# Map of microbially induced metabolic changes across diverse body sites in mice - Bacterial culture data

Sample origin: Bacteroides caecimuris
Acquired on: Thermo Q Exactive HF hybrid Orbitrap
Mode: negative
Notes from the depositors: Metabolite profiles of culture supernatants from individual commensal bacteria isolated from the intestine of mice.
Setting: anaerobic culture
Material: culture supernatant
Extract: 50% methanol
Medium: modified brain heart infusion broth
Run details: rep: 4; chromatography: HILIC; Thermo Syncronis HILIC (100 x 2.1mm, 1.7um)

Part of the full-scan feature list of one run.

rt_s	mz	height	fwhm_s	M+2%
520	283.103	2.5e4	5	-
520	219.061	1.8e4	3	-
520	316.059	1.5e4	4	-
520	259.021	1.5e4	6	-
520	247.056	1.4e4	4	-
520	300.047	1.4e4	4	-
521	375.114	1.1e5	3	-
521	239.015	8.2e4	4	-
521	282.119	8.0e4	3	-
521	260.135	4.6e4	3	-
521	260.087	3.4e4	4	-
521	260.124	2.2e4	3	-
521	487.208	1.9e4	5	-
522	245.124	1.1e5	3	-
522	117.919	7.2e4	7	-
522	142.928	7.0e4	6	-
522	129.936	6.2e4	5	-
522	114.988	4.9e4	3	-
522	226.965	3.1e4	3	-
522	128.928	3.0e4	11	-
522	97.931	2.7e4	7	-
522	259.140	2.3e4	7	-
522	174.925	2.2e4	5	-
522	469.276	1.8e4	8	-
522	174.933	1.5e4	10	-
522	189.920	1.2e4	6	-
522	102.932	7.6e4	22	-
522	302.145	5.8e4	2	-
522	270.156	2.6e4	4	-
522	157.967	2.3e4	7	-
522	217.118	2.2e4	3	-
522	183.933	2.0e4	7	-
522	163.897	1.9e4	4	-
522	157.900	1.4e4	5	-
522	160.935	1.4e4	4	-
522	83.930	1.3e4	6	-
522	202.957	1.3e4	9	-
523	361.171	2.0e4	3	-
523	379.172	1.7e4	3	-
523	374.130	1.5e4	3	-
523	345.176	1.3e4	4	-
523	408.197	1.2e4	2	-
524	273.155	4.7e4	3	-
524	331.161	2.5e4	4	-
524	301.161	2.1e4	4	-
525	621.198	1.7e4	3	-
525	210.949	1.5e4	4	-
525	292.922	6.5e4	3	-
525	226.829	5.5e4	3	-
525	347.155	4.1e4	2	-
525	296.819	4.1e4	3	-
525	243.930	3.3e4	3	-
525	288.130	2.2e4	4	-
525	395.239	2.2e4	4	-
525	241.891	2.2e4	6	-
525	180.930	2.1e4	6	-
525	101.024	2.0e4	7	-
525	185.946	2.0e4	6	-
525	80.963	2.0e4	4	-
525	237.896	1.8e4	4	-
525	224.881	1.8e4	3	-
525	382.074	1.7e4	5	-
525	186.933	1.7e4	4	-
525	314.904	1.3e4	3	-
525	119.975	1.2e4	8	-
525	227.936	1.2e4	4	-
526	142.974	1.2e5	5	-
526	229.936	9.2e4	4	-
526	88.988	6.6e4	4	-
526	216.927	6.2e4	4	-
526	260.124	5.7e4	3	-
526	198.892	4.8e4	4	-
526	188.941	4.5e4	4	-
526	390.868	3.8e4	5	-
526	145.014	2.7e4	6	-
526	203.103	2.5e4	3	-
526	115.003	2.2e4	6	-
526	287.993	1.5e4	4	-
526	333.998	1.5e4	9	-
526	186.964	1.4e4	3	-
526	375.150	1.4e4	2	-
526	198.894	1.3e4	6	-
526	179.884	1.2e4	3	-
527	61.988	9.2e4	8	-
527	165.018	7.9e4	8	-
527	208.916	7.9e4	5	-
527	278.897	4.8e4	4	-
527	216.853	4.3e4	5	-
527	504.145	3.2e4	5	-
527	112.040	2.7e4	6	-
527	190.017	2.3e4	6	-
527	149.045	2.2e4	6	-
527	129.019	1.8e4	7	-
527	251.876	1.6e4	3	-
527	248.908	1.5e4	5	-
527	306.967	1.5e4	5	-
527	251.912	6.1e4	6	-
527	136.862	2.4e4	4	-
527	215.066	2.3e4	7	-
527	531.192	1.8e4	9	-
527	403.134	1.8e4	7	-
527	550.189	1.6e4	4	-
527	515.317	1.4e4	2	-
528	132.867	1.0e5	4	-
528	178.948	6.9e4	8	-
528	134.864	6.5e4	4	-
528	275.123	5.8e4	3	-
528	304.912	4.0e4	5	-
528	134.865	3.8e4	4	-
528	162.838	3.6e4	3	-
528	160.841	3.4e4	4	-
528	102.948	3.2e4	4	-
528	188.932	2.2e4	4	-
528	362.874	1.9e4	6	-
528	187.006	1.6e4	4	-
528	336.857	1.5e4	2	-
529	296.064	5.0e4	10	30
529	242.942	4.0e4	8	-
530	117.928	8.9e4	22	-
530	171.910	7.7e4	11	-
530	282.156	4.8e4	3	-
530	114.934	4.2e4	16	-
530	96.987	2.2e4	5	-
530	118.926	1.9e4	79	-
530	174.913	1.5e4	7	-
530	195.905	1.4e4	7	-
530	175.959	8.3e4	8	-
530	301.198	1.5e4	3	-
531	117.919	4.7e4	4	-
531	273.192	2.8e4	3	-
531	245.982	1.2e4	15	-
533	157.967	2.2e4	25	-
533	115.897	1.5e4	6	-
533	188.949	2.7e4	17	-
533	530.292	1.5e4	2	-
533	146.927	1.3e4	6	-
534	100.926	5.7e4	8	-
534	97.931	2.6e4	6	-
535	331.106	2.5e4	11	-
535	245.946	1.8e4	27	-
536	100.914	2.1e4	8	-
536	172.946	1.8e4	17	-
536	115.897	1.8e4	8	-
536	173.962	1.5e4	23	-
536	201.956	1.2e5	37	-
536	243.967	9.8e4	23	-
536	145.931	4.4e4	14	-
536	273.977	2.0e4	19	-
536	146.927	1.4e4	3	-
536	119.924	1.2e4	9	-
537	202.957	1.3e4	35	-
538	578.686	3.7e4	5	-
538	160.935	1.6e4	79	-
540	100.926	5.7e4	4	-
540	116.035	2.5e4	28	-
540	100.914	2.2e4	8	-
541	100.952	2.2e4	3	-
541	115.943	1.9e4	10	-
542	101.941	2.4e4	12	-
542	83.930	1.2e4	13	-
542	115.897	2.0e4	11	-
543	145.931	3.3e4	8	-
544	146.927	1.8e4	8	-
545	115.943	2.1e4	21	-
546	100.926	6.5e4	9	-
546	183.933	7.2e4	51	-
546	331.106	2.6e4	11	-
547	117.928	7.6e4	77	-
548	100.914	2.3e4	6	-
549	146.921	5.5e4	91	-
549	114.934	3.5e4	20	-
549	100.952	2.4e4	12	-
551	142.928	1.0e5	90	-
551	117.919	8.3e4	63	-
552	102.932	9.0e4	49	-
554	119.924	1.6e4	25	-
554	158.900	1.2e4	20	-
554	144.891	1.2e4	31	-
555	145.931	3.2e4	17	-
556	192.928	4.5e4	220	-
557	117.924	2.3e4	81	-
558	101.941	3.0e4	11	-
558	100.914	2.0e4	8	-
560	83.930	1.5e4	30	-
560	158.900	1.3e4	24	-
561	101.941	2.9e4	19	-
564	100.926	6.0e4	20	-
564	97.931	3.2e4	41	-
564	331.106	2.3e4	33	-
564	115.897	2.0e4	14	-
567	116.035	3.3e4	14	-
567	132.900	3.2e4	89	-
567	146.927	2.0e4	9	-
567	137.891	1.9e4	52	-
568	114.934	3.3e4	22	-
570	136.892	1.5e4	92	-
571	135.894	7.1e4	99	-
571	189.920	3.0e4	90	-
573	179.055	2.6e4	4	-
574	116.035	3.2e4	15	-
